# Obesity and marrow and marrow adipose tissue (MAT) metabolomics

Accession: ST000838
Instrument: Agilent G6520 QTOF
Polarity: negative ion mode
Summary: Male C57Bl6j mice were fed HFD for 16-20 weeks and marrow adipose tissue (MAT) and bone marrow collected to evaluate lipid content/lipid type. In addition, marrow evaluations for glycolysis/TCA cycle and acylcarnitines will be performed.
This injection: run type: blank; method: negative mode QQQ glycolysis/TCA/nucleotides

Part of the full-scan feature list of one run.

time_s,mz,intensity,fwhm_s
327,502.254,6.5e2,8
329,269.249,7.9e2,68
329,212.933,7.4e2,25
329,330.085,6.0e2,24
329,503.274,5.9e2,8
330,257.929,9.5e2,11
330,388.136,8.2e2,68
330,195.907,6.4e2,21
332,275.108,9.8e2,19
332,119.023,9.0e2,13
332,262.071,6.4e2,7
333,335.903,9.1e2,17
333,365.034,5.4e2,20
334,290.906,8.2e2,7
334,350.861,7.5e2,7
334,415.180,7.2e2,51
335,257.927,1.1e3,44
335,199.171,6.6e2,53
335,276.935,6.5e2,53
336,253.021,6.9e2,5
336,347.091,6.8e2,21
336,245.104,5.9e2,14
338,330.976,1.2e3,13
338,177.043,1.2e3,80
338,273.883,5.8e2,9
339,388.140,6.0e2,6
340,280.985,1.1e3,61
340,241.220,1.0e3,11
340,254.886,6.7e2,7
340,415.182,6.5e2,6
341,193.055,1.2e3,282
341,410.839,8.7e2,8
341,157.124,7.9e2,36
341,408.841,7.6e2,7
342,380.978,1.2e3,123
342,111.002,8.2e2,57
345,250.037,8.8e2,11
345,316.063,7.5e2,5
345,116.929,7.4e2,50
346,235.924,6.4e2,49
346,352.859,5.6e2,25
347,350.864,1.0e3,53
347,250.981,7.8e2,30
347,297.156,7.3e2,52
347,515.275,6.1e2,24
347,310.990,5.7e2,11
348,211.930,8.7e2,9
349,330.974,1.0e3,18
349,121.030,9.9e2,7
349,198.954,8.0e2,25
349,253.019,7.8e2,15
349,515.283,7.6e2,17
349,212.929,6.0e2,5
351,314.905,1.1e3,12
351,325.188,1.0e3,12
351,291.103,8.3e2,13
351,117.057,6.7e2,9
351,529.289,6.2e2,25
351,297.152,6.0e2,12
351,127.038,5.7e2,14
352,389.126,5.8e2,37
353,129.056,1.1e3,10
353,180.991,1.1e3,94
353,260.921,5.5e2,20
354,347.092,7.5e2,9
354,157.125,7.1e2,21
354,195.908,6.5e2,31
354,199.169,5.4e2,6
355,157.122,7.1e2,11
355,297.030,6.4e2,16
355,472.245,6.3e2,7
355,337.903,6.1e2,29
356,241.217,9.2e2,17
356,326.022,8.4e2,19
356,317.099,6.7e2,20
356,293.889,6.5e2,8
356,365.890,6.5e2,24
356,294.891,5.9e2,18
360,332.916,1.0e3,15
361,461.270,7.9e2,42
361,347.087,7.9e2,16
361,502.256,6.2e2,29
362,250.979,8.1e2,10
363,209.068,8.4e2,26
364,331.922,6.9e2,17
365,337.897,8.2e2,5
366,501.264,8.2e2,33
366,310.985,6.6e2,12
366,199.170,6.0e2,9
366,415.178,5.6e2,39
367,276.052,1.1e3,30
367,297.033,8.2e2,22
367,253.020,7.9e2,13
367,529.291,7.4e2,15
367,480.973,5.9e2,19
368,311.909,9.9e2,67
368,198.956,9.3e2,86
368,273.884,7.9e2,18
368,280.986,7.5e2,25
368,309.104,5.8e2,44
368,262.069,5.5e2,15
369,290.908,1.1e3,39
369,212.931,8.2e2,20
369,269.251,6.4e2,10
370,430.973,5.8e2,8
371,157.123,6.5e2,16
372,341.034,1.1e3,86
372,297.028,9.2e2,14
373,316.067,1.0e3,26
373,195.034,7.5e2,10
373,136.934,5.7e2,56
374,331.100,1.0e3,15
374,288.072,9.4e2,8
374,389.018,6.1e2,6
374,502.262,5.8e2,19
375,370.870,7.9e2,41
375,372.137,7.3e2,58
375,515.284,5.9e2,9
375,360.144,5.8e2,15
375,225.080,5.8e2,16
375,365.035,5.7e2,15
375,304.065,5.5e2,22
376,489.277,8.7e2,50
377,196.904,5.6e2,13
378,304.067,6.1e2,16
379,389.123,6.9e2,25
380,317.093,7.6e2,8
382,195.039,5.8e2,11
382,365.890,5.7e2,10
384,250.044,1.1e3,17
384,269.248,9.5e2,33
384,350.863,5.6e2,8
385,291.101,6.1e2,15
386,502.256,6.9e2,29
386,390.130,5.5e2,15
387,587.349,5.9e2,48
388,389.123,8.1e2,8
389,212.931,1.2e3,42
389,415.177,8.5e2,9
389,460.974,6.3e2,27
389,500.258,6.0e2,15
390,421.227,1.2e3,174
390,135.896,9.2e2,45
390,330.087,6.8e2,17
391,265.149,1.3e3,189
391,365.032,1.2e3,25
391,389.024,9.2e2,24
391,434.975,8.7e2,37
391,502.264,7.9e2,7
391,250.979,7.4e2,20
391,503.274,7.2e2,65
391,413.115,6.8e2,17
391,318.067,6.6e2,25
392,388.136,1.2e3,39
392,486.258,9.7e2,20
392,346.093,7.4e2,25
392,260.921,7.0e2,18
392,440.878,6.1e2,20
392,380.908,5.8e2,30
392,343.101,5.7e2,9
392,488.262,5.6e2,9
393,470.256,1.1e3,88
393,335.904,1.1e3,23
393,372.137,8.4e2,29
393,132.901,6.5e2,12
393,356.003,6.1e2,8
393,262.062,5.8e2,49
394,317.098,1.1e3,22
394,329.923,1.1e3,13
394,259.924,9.9e2,36
394,401.006,9.2e2,13
394,157.124,6.2e2,10
395,250.042,1.2e3,19
395,330.978,1.1e3,44
395,195.033,8.8e2,22
395,515.279,8.5e2,30
395,461.269,8.4e2,46
395,356.000,6.2e2,23
396,276.933,1.0e3,27
396,529.283,7.1e2,12
397,472.251,7.3e2,10
397,488.270,7.3e2,24
398,304.063,7.9e2,27
398,538.957,6.4e2,58
399,513.289,6.0e2,21
400,262.068,6.2e2,24
401,199.172,5.4e2,51
402,155.866,7.5e2,74
402,350.866,6.0e2,10
404,116.929,6.2e2,34
405,273.885,7.9e2,15
405,415.178,6.0e2,8
406,177.042,7.9e2,8
408,486.252,7.8e2,33
408,360.145,6.4e2,10
409,280.984,8.6e2,33
409,195.906,6.6e2,44
410,430.976,8.9e2,70
410,502.255,6.6e2,14
411,331.099,8.7e2,14
411,270.900,8.3e2,16
411,472.243,6.1e2,34
411,297.153,5.8e2,11
412,304.061,6.6e2,6
412,195.039,5.9e2,6
413,119.023,1.1e3,10
413,313.910,8.2e2,72
413,335.902,6.9e2,18
413,515.286,6.9e2,23
413,389.015,6.2e2,13
415,624.320,6.8e2,20
416,370.870,5.8e2,41
417,250.980,1.1e3,47
417,270.896,8.1e2,18
417,136.934,5.9e2,20
418,289.911,1.3e3,197
418,332.917,9.3e2,48
419,259.922,7.9e2,8
420,276.053,1.1e3,26
420,119.020,9.7e2,8
420,293.178,7.8e2,26
420,275.103,6.5e2,6
421,403.000,5.5e2,11
421,529.281,5.5e2,6
422,177.041,1.0e3,13
422,473.257,6.2e2,21
423,257.928,8.9e2,19
423,502.258,5.9e2,9
424,276.935,6.4e2,10
425,265.149,1.1e3,87
425,350.862,7.1e2,46
425,259.926,6.2e2,7
425,214.915,6.1e2,19
425,624.327,6.1e2,10
425,431.184,5.9e2,10
425,260.922,5.5e2,20
426,111.004,8.7e2,12
426,180.989,8.6e2,11
427,269.248,7.1e2,44
428,241.218,1.1e3,40
428,290.911,1.1e3,10
429,263.055,1.2e3,45
429,396.869,8.7e2,16
429,529.290,6.1e2,8
430,325.184,1.1e3,33
430,461.274,7.9e2,20
430,365.032,7.5e2,30
430,304.064,6.4e2,46
430,503.277,6.2e2,9
430,195.030,5.5e2,8
431,195.906,8.0e2,38
431,365.029,7.9e2,12
431,486.258,5.8e2,13
432,276.049,1.1e3,24
432,297.030,8.6e2,19
432,372.136,6.9e2,34
432,489.286,6.3e2,9
432,624.318,6.2e2,9
432,196.903,5.8e2,28
433,259.923,7.5e2,16
433,389.021,7.5e2,25
434,330.978,1.1e3,26
434,180.991,1.1e3,92
434,380.977,1.1e3,63
434,503.271,7.6e2,12
434,488.274,5.6e2,21
435,199.171,7.5e2,23
435,273.885,7.5e2,34
435,233.060,5.8e2,10
436,276.053,1.1e3,15
436,396.866,9.7e2,56
436,293.181,7.9e2,46
436,253.220,7.1e2,17
436,275.106,6.6e2,16
436,116.072,5.6e2,36
437,317.097,6.9e2,15
437,472.249,5.8e2,11
437,195.032,5.7e2,14
438,325.185,1.1e3,78
438,501.263,7.6e2,63
438,502.252,6.5e2,46
438,444.979,5.6e2,25
439,241.220,9.0e2,11
439,326.023,8.7e2,79
439,111.001,6.5e2,65
439,136.935,5.6e2,6
440,415.179,5.9e2,45
441,250.045,1.1e3,8
441,257.928,8.6e2,35
441,262.068,6.8e2,15
441,291.099,5.8e2,7
441,318.064,5.5e2,14
442,265.150,8.9e2,9
444,135.895,9.2e2,70
444,461.266,7.2e2,6
446,235.925,5.7e2,12
447,624.321,5.6e2,8
447,440.876,5.6e2,44
448,480.972,6.7e2,18
449,119.021,1.1e3,28
449,230.989,8.6e2,11
449,350.863,5.9e2,17
449,529.292,5.7e2,12
450,250.977,9.8e2,11
450,444.235,5.7e2,35
451,297.031,1.1e3,36
451,330.975,9.2e2,22
452,177.042,9.9e2,27
452,331.102,9.1e2,7
453,276.053,1.0e3,10
453,195.035,7.4e2,19
453,461.267,6.9e2,5
454,250.036,9.7e2,14
454,253.020,8.9e2,15
454,225.081,6.3e2,21
456,280.985,9.0e2,93
457,489.277,7.7e2,70
457,486.257,7.6e2,15
458,513.281,5.5e2,16
459,276.933,7.9e2,67
459,327.072,6.1e2,10
460,317.098,7.2e2,7
460,503.278,7.0e2,20
460,390.128,5.7e2,15
462,270.901,8.3e2,33
462,198.955,8.1e2,66
462,335.902,7.4e2,44
463,347.089,1.2e3,20
464,119.024,1.1e3,13
464,515.278,7.7e2,67
465,503.268,6.4e2,10
465,195.906,6.2e2,81
466,212.932,8.5e2,16
466,337.901,7.2e2,18
466,529.284,6.0e2,11
466,338.895,5.6e2,21
466,289.096,5.6e2,7
467,326.023,1.0e3,19
468,291.099,5.9e2,16
469,501.263,7.2e2,17
469,275.105,6.1e2,4
469,297.151,5.8e2,7
470,421.226,9.7e2,41
470,177.039,8.7e2,16
471,370.869,8.0e2,39
472,299.200,5.8e2,16
472,251.038,5.7e2,13
472,195.032,5.5e2,10
472,513.292,5.5e2,48
473,196.902,5.9e2,18
474,212.929,1.1e3,19
474,250.982,9.4e2,29
474,461.270,7.6e2,20
474,279.235,5.5e2,9
475,265.152,9.0e2,10
475,415.181,8.5e2,8
475,253.020,8.3e2,7
475,313.909,7.7e2,6
475,517.266,5.5e2,8
476,257.929,1.0e3,64
476,331.100,1.0e3,16
477,157.124,7.9e2,61
478,119.024,9.4e2,8
478,269.249,6.5e2,15
478,293.893,5.9e2,13
479,136.932,6.9e2,36
481,326.026,8.4e2,8
481,501.268,7.4e2,11
481,318.068,6.3e2,25
483,413.117,6.1e2,9
484,326.021,9.1e2,15
484,365.890,7.4e2,36
484,290.072,6.0e2,24
485,472.246,6.2e2,42
486,230.987,1.1e3,49
486,199.171,6.7e2,34
487,194.987,7.3e2,19
487,246.057,6.0e2,29
487,480.979,5.7e2,8
487,340.038,5.7e2,14
488,211.932,1.1e3,138
488,289.907,1.1e3,7
488,211.063,5.7e2,11
489,241.220,9.1e2,15
490,214.916,6.0e2,14
491,488.273,6.5e2,16
491,299.205,6.2e2,10
491,338.900,6.0e2,41
492,171.137,9.8e2,8
492,503.275,8.4e2,33
492,225.080,6.1e2,12
493,119.022,1.0e3,25
493,132.900,5.8e2,7
494,365.032,5.7e2,36
495,177.901,5.7e2,15
495,313.907,5.6e2,7
496,297.031,9.5e2,12
496,291.100,5.5e2,10
497,209.067,1.1e3,56
497,502.259,7.5e2,29
